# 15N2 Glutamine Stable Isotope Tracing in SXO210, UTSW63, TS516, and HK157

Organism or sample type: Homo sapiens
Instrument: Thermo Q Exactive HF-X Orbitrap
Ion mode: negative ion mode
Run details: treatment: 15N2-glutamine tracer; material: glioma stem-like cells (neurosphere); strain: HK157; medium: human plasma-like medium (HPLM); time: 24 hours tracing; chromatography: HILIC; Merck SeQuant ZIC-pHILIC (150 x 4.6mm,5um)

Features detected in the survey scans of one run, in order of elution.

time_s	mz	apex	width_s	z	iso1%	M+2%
584	262.955	2.3e5	72	-	-	-
584	116.972	1.7e5	87	-	-	-
584	135.031	8.2e4	7	-	-	-
584	143.991	4.3e4	32	-	-	-
584	146.987	3.5e4	20	-	-	-
584	194.946	3.3e4	36	-	-	-
584	114.936	3.2e4	21	-	-	-
586	173.957	2.6e5	86	-	-	-
586	100.985	1.3e5	372	-	-	-
586	254.961	8.6e4	68	-	-	-
586	384.985	4.7e4	16	-	-	-
586	318.864	3.9e4	65	-	-	-
587	116.928	2.5e5	18	-	-	-
587	232.979	2.4e5	87	-	-	-
587	456.857	4.8e4	55	-	-	-
587	378.880	4.4e4	68	-	-	-
587	238.910	3.6e4	66	-	-	-
588	154.947	6.4e5	87	-	-	-
588	238.994	3.7e4	47	-	-	-
588	162.960	3.4e4	32	-	-	-
588	287.911	3.2e4	28	-	-	-
589	157.999	1.2e5	74	-	-	-
589	318.921	8.1e4	69	-	-	-
589	135.031	4.9e4	19	-	-	-
590	152.986	9.4e4	9	-	-	-
590	360.932	5.6e4	66	-	-	-
590	96.977	4.9e4	14	-	-	-
590	345.015	3.3e4	15	-	-	-
590	144.030	3.1e4	38	-	-	-
592	302.947	1.1e5	68	-	-	-
592	175.036	5.4e4	7	-	-	-
593	176.033	9.1e4	8	-	-	-
593	280.957	4.7e4	82	-	-	-
593	156.994	3.6e4	48	-	-	-
593	94.998	3.5e4	129	-	-	-
593	433.015	3.4e4	32	-	-	-
594	87.045	5.6e5	7	-	-	-
594	174.992	4.4e4	55	-	-	-
595	132.030	1.4e5	18	-	-	-
595	187.097	3.5e4	136	-	-	-
